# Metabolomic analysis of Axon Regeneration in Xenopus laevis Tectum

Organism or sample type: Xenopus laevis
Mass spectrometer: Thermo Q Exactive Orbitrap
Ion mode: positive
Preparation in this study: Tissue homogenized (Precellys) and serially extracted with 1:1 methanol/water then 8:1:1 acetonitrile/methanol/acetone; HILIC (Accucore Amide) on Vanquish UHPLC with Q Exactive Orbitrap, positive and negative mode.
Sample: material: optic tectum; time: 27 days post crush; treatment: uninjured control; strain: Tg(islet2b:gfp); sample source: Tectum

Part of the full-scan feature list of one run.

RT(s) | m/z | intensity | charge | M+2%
77 | 342.1004 | 3.9e5 | - | -
77 | 581.3637 | 3.8e5 | 1 | -
77 | 371.0908 | 3.8e5 | - | -
77 | 258.2782 | 3.8e5 | - | -
77 | 299.3045 | 3.8e5 | - | -
77 | 91.0543 | 3.7e5 | - | -
77 | 742.4469 | 3.7e5 | 1 | -
77 | 437.2339 | 3.7e5 | - | -
77 | 452.3198 | 3.7e5 | - | -
77 | 173.0779 | 3.6e5 | - | -
77 | 289.1399 | 3.6e5 | - | -
77 | 338.2595 | 3.6e5 | - | -
77 | 308.2418 | 3.6e5 | - | -
77 | 475.3013 | 3.6e5 | - | -
77 | 121.0161 | 3.5e5 | - | -
77 | 437.1917 | 3.5e5 | - | -
77 | 182.1897 | 3.5e5 | - | -
77 | 270.3143 | 3.4e5 | - | -
77 | 571.2986 | 3.4e5 | - | -
77 | 215.1246 | 3.4e5 | - | -
77 | 630.4760 | 3.3e5 | - | -
77 | 301.0740 | 3.3e5 | - | -
77 | 90.9769 | 3.3e5 | - | -
77 | 104.1047 | 3.3e5 | - | -
77 | 271.2733 | 3.3e5 | - | -
77 | 228.2314 | 3.2e5 | - | -
77 | 533.3430 | 3.2e5 | - | -
77 | 702.5334 | 3.2e5 | - | -
77 | 499.2203 | 3.1e5 | - | -
77 | 659.5803 | 3.1e5 | - | -
77 | 312.3613 | 3.1e5 | - | -
77 | 319.1713 | 3.0e5 | - | -
77 | 172.1689 | 3.0e5 | - | -
77 | 374.3402 | 3.0e5 | - | -
77 | 357.2596 | 3.0e5 | - | -
77 | 400.3041 | 3.0e5 | - | -
77 | 752.5124 | 3.0e5 | 1 | -
77 | 563.3534 | 3.0e5 | - | -
77 | 314.2160 | 2.9e5 | - | -
77 | 385.2908 | 2.9e5 | - | -
77 | 296.2419 | 2.9e5 | - | -
77 | 313.1972 | 2.9e5 | - | -
77 | 449.3468 | 2.9e5 | - | -
77 | 459.3063 | 2.8e5 | - | -
77 | 434.2650 | 2.8e5 | - | -
77 | 465.2594 | 2.8e5 | - | -
77 | 352.1808 | 2.8e5 | - | -
77 | 87.0920 | 2.8e5 | - | -
77 | 763.3761 | 2.8e5 | - | -
77 | 82.0529 | 2.8e5 | - | -
77 | 786.4733 | 2.7e5 | - | -
77 | 272.2936 | 2.7e5 | - | -
77 | 477.3418 | 2.7e5 | - | -
77 | 473.2626 | 2.7e5 | - | -
77 | 411.1601 | 2.7e5 | - | -
77 | 408.3665 | 2.7e5 | - | -
77 | 644.4917 | 2.6e5 | - | -
77 | 114.1276 | 2.6e5 | - | -
77 | 616.4604 | 2.6e5 | - | -
77 | 457.2751 | 2.6e5 | - | -
77 | 540.4449 | 2.6e5 | - | -
77 | 625.3895 | 2.6e5 | - | -
77 | 434.3106 | 2.6e5 | - | -
77 | 283.1739 | 2.6e5 | - | -
77 | 461.2853 | 2.6e5 | - | -
77 | 127.1227 | 2.6e5 | - | -
77 | 275.1454 | 2.5e5 | - | -
77 | 540.3721 | 2.5e5 | - | -
77 | 97.0762 | 2.5e5 | - | -
77 | 729.4156 | 2.5e5 | - | -
77 | 659.3503 | 2.5e5 | - | -
77 | 148.0963 | 2.5e5 | - | -
77 | 517.3691 | 2.5e5 | - | -
77 | 71.0819 | 2.4e5 | - | -
77 | 452.3928 | 2.4e5 | - | -
77 | 444.3068 | 2.4e5 | - | -
77 | 466.4083 | 2.4e5 | - | -
77 | 387.0855 | 2.4e5 | - | -
77 | 674.5022 | 2.4e5 | - | -
77 | 422.3821 | 2.4e5 | - | -
77 | 245.1097 | 2.4e5 | - | -
77 | 615.3247 | 2.3e5 | - | -
77 | 326.2524 | 2.3e5 | - | -
77 | 221.0734 | 2.3e5 | - | -
77 | 608.3824 | 2.3e5 | - | -
77 | 635.4106 | 2.2e5 | - | -
77 | 197.0937 | 2.2e5 | - | -
77 | 481.2598 | 2.1e5 | - | -
77 | 202.1794 | 2.1e5 | - | -
77 | 333.1870 | 2.1e5 | - | -
77 | 503.3529 | 2.1e5 | - | -
77 | 721.5043 | 2.1e5 | - | -
77 | 669.4157 | 2.0e5 | - | -
77 | 334.2858 | 2.0e5 | - | -
77 | 376.2575 | 2.0e5 | - | -
77 | 688.5173 | 2.0e5 | - | -
77 | 496.4186 | 2.0e5 | - | -
77 | 372.2577 | 2.0e5 | - | -
77 | 155.1537 | 2.0e5 | - | -
77 | 270.1899 | 2.0e5 | - | -
77 | 213.1378 | 2.0e5 | - | -
77 | 242.2469 | 2.0e5 | - | -
77 | 230.2469 | 1.9e5 | - | -
77 | 416.2837 | 1.9e5 | - | -
77 | 284.3422 | 1.8e5 | - | -
77 | 547.3794 | 1.8e5 | - | -
77 | 362.3036 | 1.8e5 | - | -
77 | 405.0516 | 1.8e5 | - | -
77 | 607.3794 | 1.8e5 | - | -
77 | 425.2854 | 1.8e5 | - | -
77 | 660.4862 | 1.8e5 | - | -
77 | 489.3375 | 1.7e5 | - | -
77 | 540.4230 | 1.7e5 | - | -
77 | 280.1897 | 1.7e5 | - | -
77 | 224.1848 | 1.7e5 | - | -
77 | 547.2776 | 1.7e5 | - | -
77 | 422.3972 | 1.6e5 | - | -
77 | 809.4809 | 1.6e5 | - | -
77 | 601.4694 | 1.6e5 | - | -
77 | 243.1547 | 1.6e5 | - | -
77 | 746.5591 | 1.6e5 | - | -
77 | 533.3639 | 1.5e5 | - | -
77 | 472.3611 | 1.5e5 | - | -
77 | 652.4081 | 1.5e5 | - | -
77 | 546.3971 | 1.5e5 | - | -
77 | 358.2420 | 1.5e5 | - | -
77 | 342.2473 | 1.5e5 | - | -
77 | 575.4104 | 1.4e5 | - | -
77 | 946.7732 | 1.4e5 | - | -
77 | 303.1403 | 1.4e5 | - | -
77 | 510.4344 | 1.4e5 | - | -
77 | 389.2492 | 1.4e5 | - | -
77 | 561.3950 | 1.4e5 | - | -
77 | 342.2107 | 1.4e5 | - | -
77 | 276.2677 | 1.4e5 | - | -
77 | 322.2941 | 1.4e5 | - | -
77 | 619.4365 | 1.4e5 | - | -
77 | 698.5324 | 1.4e5 | - | -
77 | 510.3977 | 1.4e5 | - | -
77 | 796.5393 | 1.4e5 | - | -
77 | 591.4046 | 1.3e5 | - | -
81 | 74.0968 | 9.7e5 | - | -
82 | 205.0785 | 9.4e5 | - | -
84 | 179.0631 | 3.3e5 | - | -
84 | 207.0745 | 3.2e5 | - | -
84 | 867.5218 | 1.6e5 | 1 | -
84 | 444.3067 | 1.6e5 | - | -
87 | 664.4604 | 1.6e6 | 1 | 4
87 | 526.4293 | 1.6e6 | 1 | -
87 | 488.3561 | 1.6e6 | 1 | -
87 | 261.1298 | 1.5e6 | 1 | -
87 | 282.3144 | 1.5e6 | 1 | 26
87 | 482.4032 | 1.5e6 | 1 | -
87 | 180.0583 | 1.5e6 | 1 | -
87 | 698.4214 | 1.4e6 | 1 | 33
87 | 139.1225 | 1.4e6 | 1 | -
87 | 318.2909 | 1.4e6 | 1 | 35
87 | 349.1818 | 1.4e6 | 1 | -
87 | 440.4081 | 1.3e6 | 1 | -
87 | 522.3172 | 1.3e6 | 1 | 40
87 | 570.4553 | 1.2e6 | 1 | -
87 | 430.2419 | 1.2e6 | 1 | 40
87 | 263.0878 | 1.2e6 | 1 | -
87 | 498.3981 | 1.2e6 | 1 | -
87 | 520.3308 | 1.2e6 | 1 | -
87 | 328.2316 | 1.0e6 | 1 | -
87 | 125.1071 | 1.0e6 | - | -
87 | 421.3156 | 1.0e6 | 1 | -
87 | 212.1484 | 1.0e6 | 1 | -
87 | 614.4814 | 9.7e5 | 1 | -
87 | 512.4138 | 9.7e5 | 1 | -
87 | 556.4398 | 9.3e5 | 1 | -
87 | 393.2078 | 9.2e5 | 1 | -
87 | 454.3720 | 9.1e5 | 1 | -
87 | 268.2108 | 8.9e5 | 1 | -
87 | 346.3090 | 8.8e5 | 1 | -
87 | 708.4865 | 8.7e5 | 1 | -
87 | 393.2843 | 8.6e5 | 1 | -
87 | 468.3877 | 8.4e5 | 1 | -
87 | 438.3771 | 8.3e5 | 1 | -
87 | 484.3823 | 8.3e5 | 1 | -
87 | 206.0820 | 8.3e5 | - | -
87 | 460.2674 | 8.2e5 | 1 | -
87 | 742.4474 | 8.2e5 | 1 | 24
87 | 273.1661 | 7.9e5 | 1 | -
87 | 111.0916 | 7.7e5 | - | -
87 | 444.3300 | 7.5e5 | 1 | -
87 | 468.4393 | 7.5e5 | 1 | -
87 | 440.3564 | 7.4e5 | 1 | -
87 | 542.4240 | 7.2e5 | 1 | -
87 | 228.2677 | 7.1e5 | - | -
87 | 240.1796 | 7.1e5 | - | -
87 | 365.1557 | 7.0e5 | 1 | -
87 | 528.4086 | 7.0e5 | 1 | -
87 | 195.1220 | 7.0e5 | - | -
87 | 478.2911 | 6.9e5 | 1 | 23
87 | 95.0606 | 6.9e5 | - | -
87 | 586.4501 | 6.7e5 | 1 | -
87 | 424.3615 | 6.6e5 | 1 | -
87 | 600.4659 | 6.5e5 | 1 | -
87 | 410.3460 | 6.2e5 | 1 | -
87 | 277.1038 | 6.2e5 | - | -
87 | 324.1499 | 6.1e5 | 1 | -
87 | 318.2779 | 6.1e5 | 1 | -
87 | 394.3512 | 6.0e5 | 1 | -
87 | 196.2053 | 6.0e5 | - | -
87 | 572.4346 | 6.0e5 | 1 | -
87 | 483.1636 | 5.9e5 | 1 | -
87 | 658.5075 | 5.9e5 | 1 | -
87 | 564.3567 | 5.9e5 | 1 | -
87 | 326.3768 | 5.7e5 | - | -
87 | 239.1480 | 5.5e5 | - | -
87 | 220.0895 | 5.4e5 | - | -
87 | 118.0861 | 5.4e5 | - | -
87 | 132.0028 | 5.3e5 | - | -
87 | 208.1172 | 5.3e5 | - | -
87 | 372.2577 | 5.2e5 | - | -
87 | 123.0789 | 5.0e5 | - | -
87 | 337.1449 | 5.0e5 | 1 | -
87 | 182.1897 | 4.9e5 | - | -
87 | 630.4761 | 4.9e5 | 1 | -
87 | 437.2340 | 4.9e5 | 1 | -
87 | 396.3304 | 4.8e5 | 1 | -
87 | 100.1122 | 4.8e5 | - | -
87 | 277.1129 | 4.7e5 | - | -
87 | 242.2833 | 4.6e5 | - | -
87 | 752.5126 | 4.5e5 | 1 | -
87 | 493.3116 | 4.4e5 | 1 | -
87 | 587.2723 | 4.2e5 | 1 | 28
87 | 527.2726 | 4.2e5 | 1 | 34
87 | 141.1382 | 4.1e5 | - | -
87 | 786.4735 | 4.0e5 | 1 | 38
87 | 644.4919 | 3.9e5 | 1 | -
87 | 616.4608 | 3.8e5 | 1 | -
87 | 366.2908 | 3.8e5 | - | -
87 | 313.3200 | 3.7e5 | - | -
87 | 537.3376 | 3.7e5 | 1 | -
87 | 314.3040 | 3.7e5 | - | -
87 | 270.2781 | 3.6e5 | - | -
87 | 118.1225 | 3.6e5 | - | -
87 | 251.1843 | 3.6e5 | - | -
87 | 69.0452 | 3.6e5 | - | -
87 | 296.2935 | 3.6e5 | - | -
87 | 453.2077 | 3.5e5 | 1 | -
87 | 380.3355 | 3.5e5 | 1 | -
87 | 702.5336 | 3.4e5 | - | -
87 | 130.1587 | 3.3e5 | - | -
87 | 348.3247 | 3.3e5 | - | -
87 | 173.0779 | 3.2e5 | - | -
87 | 540.4449 | 3.2e5 | - | -
87 | 308.2419 | 3.2e5 | - | -
87 | 352.1810 | 3.2e5 | 1 | -
87 | 571.2985 | 3.2e5 | - | -
87 | 352.3044 | 3.2e5 | - | -
87 | 283.1740 | 3.2e5 | - | -
87 | 443.3325 | 3.1e5 | - | -
87 | 342.3353 | 3.1e5 | - | -
87 | 132.1016 | 3.1e5 | - | -
87 | 449.2855 | 3.0e5 | 1 | -
87 | 371.0908 | 3.0e5 | - | -
87 | 285.3269 | 3.0e5 | - | -
87 | 366.3199 | 2.9e5 | - | -
87 | 173.1068 | 2.9e5 | - | -
87 | 368.4236 | 2.9e5 | - | -
87 | 796.5388 | 2.9e5 | 1 | -
87 | 285.2890 | 2.9e5 | - | -
87 | 449.3468 | 2.9e5 | - | -
87 | 543.2463 | 2.8e5 | - | -
87 | 708.5085 | 2.8e5 | 1 | -
87 | 688.5178 | 2.7e5 | - | -
87 | 675.3243 | 2.7e5 | 1 | 38
87 | 158.1534 | 2.7e5 | - | -
87 | 144.9817 | 2.7e5 | - | -
87 | 415.3012 | 2.6e5 | - | -
87 | 153.1381 | 2.6e5 | - | -
87 | 331.2076 | 2.6e5 | - | -
87 | 399.2490 | 2.6e5 | 1 | -
87 | 459.3272 | 2.6e5 | - | -
87 | 581.3636 | 2.6e5 | - | -
87 | 608.3829 | 2.6e5 | - | -
87 | 299.1201 | 2.5e5 | - | -
87 | 314.2160 | 2.5e5 | - | -
87 | 466.4086 | 2.5e5 | - | -
87 | 481.2599 | 2.5e5 | - | -
87 | 416.2263 | 2.5e5 | - | -
87 | 219.0943 | 2.4e5 | - | -
87 | 146.0183 | 2.4e5 | - | -
87 | 338.2594 | 2.4e5 | - | -
87 | 233.0777 | 2.4e5 | - | -
87 | 830.4996 | 2.4e5 | - | -
87 | 584.4708 | 2.4e5 | - | -
87 | 299.3047 | 2.4e5 | - | -
87 | 400.3041 | 2.4e5 | - | -
87 | 327.3802 | 2.4e5 | - | -
87 | 473.3429 | 2.3e5 | - | -
87 | 116.1069 | 2.3e5 | - | -
87 | 674.5026 | 2.3e5 | - | -
87 | 625.3900 | 2.2e5 | - | -
87 | 496.4189 | 2.2e5 | - | -
87 | 452.3925 | 2.2e5 | - | -
87 | 71.0820 | 2.2e5 | - | -
87 | 429.3171 | 2.1e5 | - | -
87 | 487.3587 | 2.1e5 | - | -
87 | 659.5808 | 2.1e5 | 1 | -
87 | 374.3403 | 2.1e5 | - | -
87 | 296.2420 | 2.1e5 | - | -
87 | 313.1972 | 2.0e5 | - | -
87 | 659.3505 | 2.0e5 | - | -
87 | 243.1548 | 2.0e5 | - | -
87 | 258.2782 | 2.0e5 | - | -
87 | 460.3097 | 2.0e5 | - | -
87 | 615.3245 | 2.0e5 | - | -
87 | 506.3224 | 2.0e5 | - | -
87 | 271.2733 | 2.0e5 | - | -
87 | 719.3505 | 1.9e5 | - | -
87 | 434.2651 | 1.9e5 | - | -
87 | 746.5587 | 1.9e5 | - | -
87 | 387.0856 | 1.9e5 | - | -
87 | 946.7716 | 1.9e5 | - | -
87 | 121.9742 | 1.9e5 | - | -
87 | 213.1378 | 1.9e5 | - | -
87 | 660.4863 | 1.9e5 | - | -
87 | 416.2836 | 1.8e5 | - | -
87 | 114.1276 | 1.8e5 | - | -
87 | 554.4239 | 1.8e5 | - | -
87 | 652.4088 | 1.8e5 | - | -
87 | 546.3978 | 1.8e5 | - | -
87 | 422.3822 | 1.7e5 | - | -
87 | 472.3614 | 1.7e5 | - | -
87 | 503.3325 | 1.7e5 | - | -
87 | 680.4776 | 1.7e5 | 1 | -
87 | 91.0544 | 1.7e5 | - | -
87 | 155.1537 | 1.7e5 | - | -
87 | 497.2337 | 1.7e5 | - | -
87 | 398.2397 | 1.7e5 | - | -
87 | 402.2682 | 1.7e5 | - | -
87 | 628.4967 | 1.7e5 | - | -
87 | 90.9769 | 1.6e5 | - | -
87 | 473.2626 | 1.6e5 | - | -
87 | 270.3143 | 1.6e5 | - | -
87 | 541.2600 | 1.6e5 | - | -
87 | 517.3689 | 1.6e5 | - | -
87 | 516.3874 | 1.6e5 | - | -
87 | 155.1439 | 1.6e5 | - | -
87 | 718.5280 | 1.6e5 | - | -
87 | 119.1177 | 1.5e5 | - | -
87 | 97.0762 | 1.5e5 | - | -
87 | 411.1604 | 1.5e5 | - | -
87 | 510.4343 | 1.5e5 | - | -
87 | 385.2528 | 1.5e5 | - | -
87 | 228.2314 | 1.4e5 | - | -
87 | 312.3612 | 1.4e5 | - | -
87 | 446.2939 | 1.4e5 | - | -
87 | 330.3141 | 1.4e5 | - | -
87 | 422.3975 | 1.4e5 | - | -
87 | 302.2831 | 1.4e5 | - | -
87 | 590.4237 | 1.4e5 | - | -
87 | 276.2675 | 1.4e5 | - | -
87 | 401.2859 | 1.4e5 | - | -
87 | 408.3668 | 1.4e5 | - | -
87 | 445.3114 | 1.4e5 | - | -
87 | 341.2268 | 1.3e5 | - | -
87 | 531.3847 | 1.3e5 | - | -
87 | 140.0677 | 1.3e5 | - | -
87 | 462.2963 | 1.3e5 | - | -
87 | 358.2421 | 1.3e5 | - | -
87 | 790.5849 | 1.3e5 | - | -
87 | 669.4153 | 1.3e5 | - | -
87 | 405.2593 | 1.3e5 | - | -
87 | 503.3532 | 1.3e5 | - | -
87 | 280.1897 | 1.3e5 | - | -
87 | 127.1227 | 1.3e5 | - | -
87 | 386.2369 | 1.3e5 | - | -
87 | 289.1400 | 1.3e5 | - | -
87 | 272.2936 | 1.3e5 | - | -
87 | 540.3720 | 1.3e5 | - | -
88 | 105.1104 | 1.6e6 | - | -
88 | 321.1297 | 8.5e5 | 1 | -
88 | 409.1817 | 6.2e5 | 1 | -
88 | 87.0920 | 6.2e5 | - | -
88 | 81.0451 | 6.1e5 | - | -
88 | 597.3374 | 4.4e5 | 1 | -
88 | 312.2883 | 4.2e5 | - | -
88 | 641.3637 | 4.1e5 | 1 | -
88 | 631.2985 | 4.0e5 | 1 | 30
88 | 553.3115 | 3.9e5 | 1 | -
88 | 121.0161 | 3.8e5 | - | -
88 | 203.1747 | 3.5e5 | - | -
88 | 509.2854 | 3.2e5 | - | -
88 | 453.1655 | 3.1e5 | - | -
88 | 483.2464 | 2.9e5 | - | -
88 | 81.9882 | 2.7e5 | - | -
88 | 215.1246 | 2.3e5 | - | -
88 | 685.3898 | 2.3e5 | - | -
88 | 591.3846 | 2.1e5 | - | -
88 | 342.1004 | 1.9e5 | - | -
88 | 452.3199 | 1.9e5 | - | -
88 | 547.3582 | 1.8e5 | - | -
88 | 254.2831 | 1.7e5 | - | -
88 | 477.3418 | 1.5e5 | - | -
